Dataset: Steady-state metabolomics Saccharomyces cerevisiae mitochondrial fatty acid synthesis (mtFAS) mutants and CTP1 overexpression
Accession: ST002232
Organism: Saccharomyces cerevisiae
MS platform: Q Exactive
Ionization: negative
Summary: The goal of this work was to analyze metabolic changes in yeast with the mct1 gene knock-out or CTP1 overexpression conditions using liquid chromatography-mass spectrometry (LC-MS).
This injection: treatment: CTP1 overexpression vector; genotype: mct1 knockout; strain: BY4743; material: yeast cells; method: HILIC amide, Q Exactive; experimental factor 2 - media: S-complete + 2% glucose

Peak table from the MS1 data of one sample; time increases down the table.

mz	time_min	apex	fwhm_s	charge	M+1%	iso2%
99.926	1.08	1.7e6	2	1	1	3
78.959	1.08	1.7e6	1	-	-	-
180.883	1.09	4.0e6	1	1	11	-
128.036	1.09	3.7e6	3	-	-	-
162.894	1.09	3.4e6	2	-	-	-
115.921	1.09	2.7e6	2	1	16	-
160.893	1.09	2.4e6	2	-	-	-
156.895	1.09	2.1e6	1	-	-	-
159.894	1.09	2.1e6	1	-	-	-
177.888	1.09	1.8e6	2	-	-	-
164.896	1.09	1.5e6	1	-	-	-
261.836	1.09	7.8e6	1	-	-	-
194.928	1.09	6.0e6	1	-	-	-
98.956	1.09	5.1e6	3	-	-	-
257.845	1.09	5.0e6	1	-	-	-
503.162	1.09	4.1e6	2	1	19	-
98.025	1.09	3.5e6	3	-	-	-
242.850	1.09	2.6e6	1	-	-	-
146.046	1.09	2.5e6	1	-	-	-
232.883	1.09	2.1e6	2	-	-	-
197.886	1.09	1.8e6	1	-	-	-
240.850	1.09	1.7e6	1	-	-	-
117.020	1.09	1.7e6	2	-	-	-
239.851	1.09	1.6e6	1	-	-	-
114.937	1.09	1.6e6	6	-	-	-
216.909	1.09	1.6e6	2	-	-	-
236.852	1.09	1.5e6	1	-	-	-
176.998	1.09	5.7e6	1	-	-	-
82.030	1.09	3.4e6	1	-	-	-
82.041	1.09	1.8e6	2	-	-	-
138.971	1.10	4.3e6	2	-	-	-
135.895	1.10	4.6e6	2	-	-	-
132.901	1.10	2.3e6	2	-	-	-
137.892	1.10	1.6e6	2	-	-	-
283.264	1.11	2.4e6	4	-	-	-
82.041	1.12	4.9e6	2	-	-	-
117.021	1.12	2.4e6	1	-	-	-
82.030	1.13	7.0e6	2	-	-	-
81.046	1.13	5.0e6	6	-	-	-
91.034	1.13	2.4e6	6	-	-	-
131.041	1.13	1.8e6	2	-	-	-
145.016	1.13	1.6e6	2	-	-	-
82.030	1.15	6.6e6	4	-	-	-
174.067	1.15	4.3e6	44	-	-	-
135.945	1.15	2.3e6	12	-	-	-
106.046	1.15	1.6e6	4	-	-	-
117.929	1.15	2.5e6	13	-	-	-
82.041	1.21	7.0e6	4	-	-	-
81.046	1.21	5.0e6	2	-	-	-
172.071	1.21	3.2e6	22	-	-	-
82.030	1.22	6.2e6	2	-	-	-
106.045	1.22	3.5e6	4	-	-	-
102.010	1.22	2.1e6	3	-	-	-
179.883	1.22	5.9e6	1	-	-	-
136.892	1.23	4.1e6	3	-	-	-
104.026	1.23	4.2e6	3	-	-	-
117.021	1.23	4.1e6	3	-	-	-
144.021	1.23	3.0e6	3	-	-	-
106.037	1.23	2.5e6	2	-	-	-
106.046	1.23	1.7e6	3	-	-	-
183.031	1.23	1.6e6	8	-	-	-
145.016	1.23	1.8e6	6	-	-	-
81.046	1.24	4.8e6	2	-	-	-
195.068	1.24	4.1e6	16	-	-	-
240.089	1.24	2.8e6	16	-	-	-
131.062	1.24	2.6e6	42	-	-	-
103.031	1.24	1.7e6	20	-	-	-
180.078	1.24	1.7e6	22	-	-	-
179.883	1.25	6.6e6	1	-	-	-
260.839	1.25	2.7e6	1	-	-	-
261.835	1.25	2.0e6	3	-	-	-
215.094	1.26	2.0e6	9	-	-	-
106.046	1.26	2.8e6	4	-	-	-
167.037	1.26	2.0e6	6	-	-	-
203.094	1.27	3.2e6	20	-	-	-
82.030	1.27	7.1e6	3	-	-	-
152.003	1.28	2.9e6	2	-	-	-
77.015	1.28	2.2e6	7	-	-	-
92.014	1.28	1.6e6	6	-	-	-
150.068	1.29	1.1e7	33	1	9	-
161.084	1.29	9.1e6	19	-	-	-
200.094	1.29	9.0e6	19	1	14	-
185.083	1.29	8.9e6	20	-	-	-
212.094	1.29	7.8e6	15	1	13	-
82.041	1.29	7.1e6	5	-	-	-
95.025	1.29	6.9e6	23	-	-	-
174.079	1.29	6.4e6	14	-	-	-
188.094	1.29	5.6e6	28	1	10	-
134.073	1.29	4.8e6	22	-	-	-
138.068	1.29	4.2e6	23	-	-	-
135.068	1.29	4.0e6	22	-	-	-
148.063	1.29	3.5e6	13	-	-	-
204.089	1.29	3.4e6	16	-	-	-
133.060	1.29	3.3e6	23	-	-	-
165.078	1.29	2.7e6	22	-	-	-
253.121	1.29	2.5e6	10	-	-	-
187.099	1.29	2.4e6	12	-	-	-
218.105	1.29	2.3e6	11	-	-	-
94.041	1.29	2.3e6	5	-	-	-
149.084	1.29	2.2e6	14	-	-	-
